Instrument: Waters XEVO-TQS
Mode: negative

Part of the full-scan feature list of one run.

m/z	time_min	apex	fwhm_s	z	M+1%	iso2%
127.845	8.61	1.2e6	26	-	-	-
478.595	8.65	1.7e6	16	-	-	-
216.514	8.65	1.4e6	45	-	-	-
282.646	8.65	1.2e6	32	-	-	-
289.048	8.65	1.1e6	32	-	-	-
252.877	8.65	8.8e5	63	-	-	-
265.425	8.70	1.5e6	69	-	-	-
174.581	8.70	1.4e6	32	-	-	-
250.765	8.70	1.4e6	105	-	-	-
78.930	8.70	1.3e6	34	-	-	-
287.063	8.74	1.6e6	71	-	-	-
114.976	8.74	1.4e6	18	-	-	-
286.359	8.74	1.2e6	58	-	-	-
310.877	8.74	1.0e6	18	-	-	-
241.290	8.74	1.0e6	26	-	-	-
173.621	8.78	1.1e6	21	-	-	-
449.725	8.78	1.1e6	21	-	-	-
174.773	8.83	1.6e6	40	-	-	-
175.093	8.83	1.5e6	108	-	-	-
135.015	8.83	1.4e6	26	-	-	-
210.625	8.83	1.3e6	29	-	-	-
273.107	8.83	1.3e6	29	-	-	-
233.288	8.83	1.2e6	34	-	-	-
62.347	8.83	1.2e6	32	-	-	-
451.070	8.83	9.4e5	16	-	-	-
293.209	8.87	1.3e6	53	-	-	-
79.058	8.87	1.0e6	21	-	-	-
198.845	8.87	8.0e5	26	-	-	-
127.973	8.92	1.4e6	24	-	-	-
136.808	8.92	1.4e6	63	-	-	-
136.680	8.92	1.3e6	42	-	-	-
116.512	8.92	1.2e6	18	-	-	-
97.177	8.92	1.1e6	32	-	-	-
97.049	8.96	1.4e6	37	-	-	-
114.720	8.96	1.1e6	53	-	-	-
115.168	8.96	1.0e6	26	-	-	-
195.388	8.96	1.0e6	26	-	-	-
134.759	8.96	9.8e5	18	-	-	-
196.476	9.00	1.3e6	24	-	-	-
250.701	9.00	1.3e6	24	-	-	-
209.216	9.00	1.2e6	71	-	-	-
195.964	9.00	1.1e6	29	-	-	-
121.058	9.00	1.1e6	26	-	-	-
174.645	9.00	1.0e6	32	-	-	-
114.656	9.00	9.8e5	34	-	-	-
174.837	9.05	1.7e6	34	-	-	-
286.999	9.05	1.5e6	45	-	-	-
287.255	9.05	1.2e6	18	-	-	-
257.039	9.05	1.1e6	53	-	-	-
251.085	9.09	1.7e6	16	-	-	-
174.709	9.09	1.3e6	42	-	-	-
251.021	9.09	1.3e6	47	-	-	-
264.657	9.09	1.2e6	16	-	-	-
195.900	9.09	1.1e6	26	-	-	-
210.689	9.09	1.0e6	29	-	-	-
137.256	9.09	9.5e5	18	-	-	-
256.847	9.14	1.5e6	18	-	-	-
168.691	9.14	1.1e6	11	-	-	-
251.149	9.14	9.4e5	21	-	-	-
96.025	9.14	9.4e5	13	-	-	-
234.824	9.18	1.2e6	26	-	-	-
77.265	9.22	1.7e6	40	-	-	-
292.953	9.22	1.5e6	87	-	-	-
196.092	9.22	9.0e5	24	-	-	-
194.363	9.27	1.5e6	26	-	-	-
499.079	9.27	1.3e6	18	-	-	-
127.781	9.27	9.9e5	29	-	-	-
116.576	9.31	1.4e6	40	-	-	-
227.142	9.35	1.3e6	18	-	-	-
250.957	9.35	9.1e5	16	-	-	-
292.697	9.40	1.6e6	32	-	-	-
324.961	9.40	1.5e6	40	-	-	-
287.127	9.40	1.1e6	32	-	-	-
293.209	9.44	1.1e6	18	-	-	-
288.984	9.49	1.2e6	61	-	-	-
632.092	9.49	1.0e6	26	-	-	-
96.729	9.49	9.8e5	21	-	-	-
199.037	9.49	9.6e5	13	-	-	-
478.659	9.53	1.4e6	24	-	-	-
397.298	9.57	1.1e6	29	-	-	-
185.144	9.57	1.0e6	26	-	-	-
631.900	9.57	9.4e5	18	-	-	-
499.015	9.62	1.4e6	37	-	-	-
382.575	9.62	1.0e6	26	-	-	-
141.353	9.62	9.0e5	42	-	-	-
255.758	9.66	8.3e5	26	-	-	-
498.503	9.71	1.3e6	66	-	-	-
256.590	9.71	1.2e6	47	-	-	-
287.063	9.71	1.2e6	26	-	-	-
115.104	9.75	1.5e6	26	-	-	-
157.295	9.75	1.4e6	26	-	-	-
93.272	9.75	1.4e6	29	-	-	-
286.935	9.75	1.3e6	16	-	-	-
248.972	9.79	1.6e6	21	-	-	-
293.145	9.79	1.5e6	66	-	-	-
250.893	9.79	1.0e6	34	-	-	-
135.975	9.84	1.6e6	45	-	-	-
498.375	9.88	1.3e6	55	-	-	-
95.384	9.88	1.0e6	24	-	-	-
199.165	9.88	8.3e5	21	-	-	-
114.656	9.93	1.5e6	32	-	-	-
169.075	9.93	1.3e6	16	-	-	-
267.218	9.93	1.3e6	32	-	-	-
92.759	9.93	1.0e6	53	-	-	-
284.438	9.97	1.4e6	32	-	-	-
136.744	9.97	1.4e6	18	-	-	-
632.220	9.97	9.2e5	16	-	-	-
136.104	9.97	8.5e5	24	-	-	-
208.704	10.01	1.2e6	24	-	-	-
293.465	10.01	1.1e6	24	-	-	-
310.941	10.06	1.4e6	24	-	-	-
367.596	10.06	9.8e5	26	-	-	-
451.838	10.10	1.4e6	97	-	-	-
136.040	10.10	1.3e6	24	-	-	-
498.759	10.10	1.2e6	55	-	-	-
424.824	10.10	1.2e6	42	-	-	-
499.079	10.10	1.1e6	21	-	-	-
452.478	10.10	1.1e6	26	-	-	-
311.326	10.10	1.0e6	32	-	-	-
324.833	10.15	1.4e6	32	-	-	-
281.237	10.15	1.0e6	26	-	-	-
227.078	10.19	1.4e6	21	-	-	-
164.978	10.19	1.0e6	32	-	-	-
311.390	10.19	9.9e5	16	-	-	-
62.347	10.23	1.7e6	47	-	-	-
422.328	10.23	1.5e6	29	-	-	-
281.173	10.23	1.4e6	42	-	-	-
366.763	10.23	7.6e5	37	-	-	-
216.835	10.28	1.6e6	26	-	-	-
325.281	10.28	1.4e6	71	-	-	-
115.104	10.28	1.1e6	13	-	-	-
156.847	10.28	9.5e5	16	-	-	-
136.872	10.32	1.5e6	34	-	-	-
180.535	10.32	1.5e6	24	-	-	-
293.401	10.32	1.4e6	34	-	-	-
576.084	10.32	1.3e6	45	-	-	-
165.042	10.32	1.1e6	29	-	-	-
420.919	10.32	1.1e6	26	-	-	-
136.104	10.36	1.7e6	24	-	-	-
241.098	10.36	1.6e6	34	-	-	-
267.218	10.36	1.6e6	21	-	-	-
576.148	10.36	1.6e6	29	-	-	-
184.952	10.36	1.1e6	13	-	-	-
117.025	10.41	1.7e6	82	-	-	-
135.783	10.41	1.7e6	61	-	-	-
421.752	10.41	1.6e6	69	-	-	-
265.425	10.41	1.5e6	42	-	-	-
196.540	10.41	1.3e6	29	-	-	-
690.787	10.41	1.0e6	13	-	-	-
604.504	10.41	9.4e5	26	-	-	-
226.758	10.45	1.6e6	32	-	-	-
268.690	10.45	1.5e6	42	-	-	-
324.897	10.45	1.5e6	24	-	-	-
252.877	10.45	1.4e6	26	-	-	-
155.054	10.45	1.2e6	42	-	-	-
576.404	10.45	1.1e6	18	-	-	-
136.936	10.50	1.7e6	26	-	-	-
479.619	10.50	1.6e6	29	-	-	-
185.080	10.50	1.4e6	40	-	-	-
281.045	10.50	1.3e6	24	-	-	-
227.014	10.50	1.3e6	34	-	-	-
240.906	10.54	1.5e6	42	-	-	-
632.220	10.54	1.5e6	24	-	-	-
266.449	10.54	1.5e6	13	-	-	-
114.592	10.54	1.4e6	42	-	-	-
292.633	10.54	1.1e6	16	-	-	-
311.390	10.54	9.4e5	26	-	-	-
325.345	10.54	9.1e5	24	-	-	-
293.209	10.58	1.7e6	55	-	-	-
293.337	10.58	1.6e6	32	-	-	-
296.730	10.58	1.6e6	32	-	-	-
241.034	10.58	1.4e6	24	-	-	-
367.340	10.58	1.2e6	21	-	-	-
241.162	10.58	1.1e6	29	-	-	-
170.932	10.58	9.5e5	18	-	-	-
280.853	10.58	9.4e5	18	-	-	-
339.109	10.63	1.6e6	50	-	-	-
284.566	10.63	1.6e6	16	-	-	-
92.888	10.63	1.6e6	55	-	-	-
292.761	10.63	1.6e6	61	-	-	-
293.273	10.63	1.5e6	37	-	-	-
227.462	10.63	1.1e6	34	-	-	-
366.891	10.63	9.8e5	29	-	-	-
76.561	10.63	9.3e5	13	-	-	-
420.663	10.63	8.4e5	18	-	-	-
214.914	10.63	7.6e5	16	-	-	-
114.656	10.67	1.1e6	16	-	-	-
339.173	10.67	1.0e6	26	-	-	-
266.577	10.72	1.5e6	90	-	-	-
115.168	10.76	1.5e6	95	-	-	-
196.796	10.76	1.3e6	37	-	-	-
118.625	10.76	1.2e6	47	-	-	-
199.229	10.80	1.1e6	16	-	-	-
256.526	10.85	1.7e6	40	-	-	-
227.206	10.85	1.4e6	69	-	-	-
92.823	10.85	1.3e6	61	-	-	-
367.147	10.85	9.4e5	13	-	-	-
293.145	10.89	1.4e6	37	-	-	-
422.264	10.89	1.3e6	74	-	-	-
136.744	10.89	1.2e6	21	-	-	-
156.847	10.89	1.2e6	21	-	-	-
253.326	10.89	1.1e6	21	-	-	-
252.813	10.89	1.1e6	18	-	-	-
632.284	10.89	9.5e5	32	-	-	-
93.272	10.94	1.7e6	100	-	-	-
421.816	10.94	1.1e6	29	-	-	-
249.100	10.94	1.0e6	18	-	-	-
76.945	10.98	1.4e6	32	-	-	-
632.796	10.98	1.3e6	26	-	-	-
156.975	10.98	1.1e6	29	-	-	-
275.028	10.98	1.1e6	40	-	-	-
422.456	11.02	1.1e6	24	-	-	-
423.480	11.07	8.7e5	13	-	-	-
173.108	11.11	1.6e6	26	-	-	-
226.950	11.11	1.4e6	16	-	-	-
92.567	11.11	9.7e5	13	-	-	-
116.704	11.11	9.4e5	29	-	-	-
265.489	11.11	9.2e5	26	-	-	-
196.668	11.16	1.6e6	26	-	-	-
227.334	11.16	1.6e6	97	-	-	-
269.074	11.16	1.5e6	16	-	-	-
366.955	11.16	1.3e6	40	-	-	-
281.045	11.16	1.1e6	32	-	-	-
498.311	11.20	1.7e6	32	-	-	-
171.188	11.20	1.6e6	18	-	-	-
95.256	11.20	1.6e6	18	-	-	-
422.008	11.20	1.3e6	50	-	-	-
175.029	11.20	1.3e6	18	-	-	-
197.052	11.20	1.2e6	34	-	-	-
367.083	11.20	1.1e6	13	-	-	-
135.847	11.24	1.6e6	47	-	-	-
227.014	11.24	1.5e6	61	-	-	-
452.286	11.24	1.4e6	18	-	-	-
157.167	11.24	1.0e6	29	-	-	-
241.226	11.29	1.5e6	53	-	-	-
293.017	11.29	1.2e6	32	-	-	-
137.896	11.29	1.2e6	26	-	-	-
451.774	11.33	1.2e6	11	-	-	-
269.138	11.33	1.0e6	37	-	-	-
169.011	11.37	1.3e6	40	-	-	-
146.539	11.37	1.3e6	21	-	-	-
252.749	11.37	9.8e5	37	-	-	-
151.597	11.42	1.4e6	29	-	-	-
114.784	11.42	1.3e6	24	-	-	-
232.775	11.42	1.3e6	18	-	-	-
253.197	11.42	1.3e6	63	-	-	-
311.133	11.42	1.2e6	32	-	-	-
59.658	11.42	1.2e6	16	-	-	-
366.827	11.46	1.5e6	26	-	-	-
292.761	11.46	1.5e6	34	-	-	-
240.842	11.46	1.3e6	34	-	-	-
241.482	11.46	1.3e6	26	-	-	-
136.040	11.46	1.3e6	18	-	-	-
632.540	11.46	1.2e6	37	-	-	-
114.592	11.51	1.6e6	34	-	-	-
170.932	11.51	1.4e6	29	-	-	-
293.145	11.51	1.2e6	18	-	-	-
576.084	11.51	1.2e6	26	-	-	-
269.266	11.55	1.4e6	18	-	-	-
62.347	11.55	1.3e6	37	-	-	-
281.365	11.55	1.2e6	34	-	-	-
118.945	11.59	1.7e6	71	-	-	-
146.795	11.59	1.6e6	42	-	-	-
200.958	11.59	1.5e6	24	-	-	-
170.676	11.59	1.5e6	29	-	-	-
268.690	11.59	1.3e6	21	-	-	-
174.901	11.59	1.1e6	21	-	-	-
151.533	11.64	1.5e6	37	-	-	-
114.720	11.64	1.5e6	21	-	-	-
499.207	11.64	1.3e6	50	-	-	-
141.353	11.64	1.2e6	16	-	-	-
137.000	11.68	1.5e6	69	-	-	-
269.074	11.73	1.7e6	21	-	-	-
227.206	11.73	1.4e6	24	-	-	-
498.375	11.77	1.7e6	97	-	-	-
152.301	11.77	1.5e6	82	-	-	-
201.086	11.77	1.5e6	13	-	-	-
252.941	11.77	1.5e6	24	-	-	-
136.104	11.77	1.1e6	40	-	-	-
267.282	11.81	1.7e6	82	-	-	-
180.471	11.81	1.7e6	45	-	-	-
575.892	11.81	1.6e6	58	-	-	-
171.124	11.81	1.5e6	34	-	-	-
92.695	11.81	1.4e6	24	-	-	-
94.680	11.81	1.3e6	26	-	-	-
632.348	11.81	1.1e6	21	-	-	-
147.115	11.86	1.7e6	40	-	-	-
265.425	11.86	1.6e6	79	-	-	-
325.153	11.86	1.4e6	26	-	-	-
170.868	11.86	1.4e6	18	-	-	-
116.961	11.86	1.3e6	26	-	-	-
632.284	11.86	8.9e5	24	-	-	-
253.133	11.90	1.6e6	66	-	-	-
170.996	11.95	1.6e6	50	-	-	-
479.619	11.95	1.5e6	26	-	-	-
136.040	11.95	1.5e6	21	-	-	-
114.784	11.95	1.4e6	11	-	-	-
171.060	11.95	1.4e6	18	-	-	-
184.760	11.95	1.3e6	21	-	-	-
241.034	11.95	1.2e6	21	-	-	-
451.902	11.95	1.1e6	24	-	-	-
199.165	11.95	1.0e6	24	-	-	-
156.527	11.99	1.4e6	21	-	-	-
174.581	11.99	1.4e6	53	-	-	-
367.019	11.99	1.1e6	24	-	-	-
114.656	11.99	1.0e6	26	-	-	-
116.704	11.99	1.0e6	11	-	-	-
268.946	12.03	1.6e6	116	-	-	-
146.923	12.03	1.6e6	18	-	-	-
168.883	12.03	1.4e6	32	-	-	-
200.894	12.03	1.4e6	26	-	-	-
135.655	12.03	1.3e6	29	-	-	-
217.923	12.03	1.2e6	42	-	-	-
168.627	12.03	1.2e6	40	-	-	-
280.981	12.08	1.5e6	42	-	-	-
252.813	12.08	1.3e6	32	-	-	-
256.783	12.08	9.8e5	29	-	-	-
240.906	12.08	8.9e5	18	-	-	-
138.024	12.12	1.1e6	18	-	-	-
200.829	12.12	1.1e6	26	-	-	-
175.157	12.12	9.9e5	37	-	-	-
116.897	12.17	1.3e6	42	-	-	-
366.763	12.17	1.2e6	26	-	-	-
117.025	12.21	1.5e6	34	-	-	-
200.701	12.21	1.3e6	50	-	-	-
218.115	12.21	1.2e6	63	-	-	-
220.740	12.21	1.1e6	16	-	-	-
421.688	12.21	1.0e6	29	-	-	-
174.645	12.25	1.7e6	18	-	-	-
366.891	12.25	1.6e6	18	-	-	-
269.074	12.25	1.5e6	24	-	-	-
171.188	12.25	1.0e6	13	-	-	-
575.956	12.25	9.0e5	18	-	-	-
217.539	12.30	1.5e6	37	-	-	-
116.640	12.30	1.4e6	29	-	-	-
266.449	12.30	1.4e6	40	-	-	-
135.911	12.30	1.3e6	47	-	-	-
269.394	12.30	1.3e6	18	-	-	-
219.011	12.34	1.1e6	21	-	-	-
227.142	12.34	1.1e6	26	-	-	-
339.429	12.34	1.0e6	18	-	-	-
201.214	12.38	1.6e6	84	-	-	-
201.086	12.38	1.5e6	61	-	-	-
174.773	12.38	1.3e6	45	-	-	-
632.284	12.38	1.3e6	32	-	-	-
217.859	12.38	1.2e6	32	-	-	-
293.337	12.38	1.0e6	13	-	-	-
200.958	12.43	1.4e6	61	-	-	-
218.179	12.43	1.2e6	47	-	-	-
631.964	12.43	1.2e6	21	-	-	-
422.264	12.43	1.0e6	29	-	-	-
185.144	12.43	9.5e5	21	-	-	-
136.168	12.47	1.5e6	45	-	-	-
92.567	12.47	1.4e6	13	-	-	-
311.005	12.52	1.7e6	16	-	-	-
136.808	12.52	1.6e6	90	-	-	-
159.088	12.52	1.3e6	32	-	-	-
169.267	12.52	1.0e6	18	-	-	-
172.660	12.56	1.6e6	53	-	-	-
282.582	12.56	1.4e6	42	-	-	-
240.906	12.56	1.3e6	18	-	-	-
169.331	12.56	9.6e5	21	-	-	-
156.783	12.56	9.6e5	26	-	-	-
227.334	12.56	9.6e5	40	-	-	-
174.581	12.60	1.7e6	34	-	-	-
284.566	12.60	1.6e6	29	-	-	-
297.050	12.60	1.5e6	21	-	-	-
217.795	12.60	1.4e6	50	-	-	-
299.034	12.60	1.1e6	37	-	-	-
226.886	12.60	1.1e6	24	-	-	-
281.237	12.60	9.5e5	24	-	-	-
256.526	12.65	1.7e6	95	-	-	-
477.635	12.65	1.6e6	95	-	-	-
136.872	12.65	1.4e6	61	-	-	-
164.722	12.65	1.3e6	24	-	-	-
156.847	12.65	1.1e6	58	-	-	-
140.457	12.65	8.2e5	18	-	-	-
137.000	12.69	1.7e6	40	-	-	-
146.603	12.69	1.2e6	45	-	-	-
298.778	12.69	1.2e6	18	-	-	-
93.272	12.69	1.1e6	24	-	-	-
299.098	12.69	9.7e5	37	-	-	-
275.284	12.69	9.5e5	24	-	-	-
151.597	12.74	1.6e6	74	-	-	-
499.271	12.74	1.0e6	24	-	-	-
269.138	12.78	1.4e6	53	-	-	-
498.247	12.78	1.2e6	32	-	-	-
632.156	12.82	1.3e6	32	-	-	-
297.306	12.82	1.0e6	24	-	-	-
269.330	12.87	1.6e6	45	-	-	-
220.804	12.87	1.4e6	26	-	-	-
160.688	12.87	1.3e6	21	-	-	-
275.028	12.87	1.1e6	29	-	-	-
269.074	12.91	1.2e6	24	-	-	-
226.950	12.96	1.4e6	21	-	-	-
240.778	12.96	1.3e6	26	-	-	-
137.960	12.96	1.1e6	26	-	-	-
157.103	12.96	1.1e6	37	-	-	-
171.828	12.96	1.1e6	18	-	-	-
274.772	12.96	1.0e6	24	-	-	-
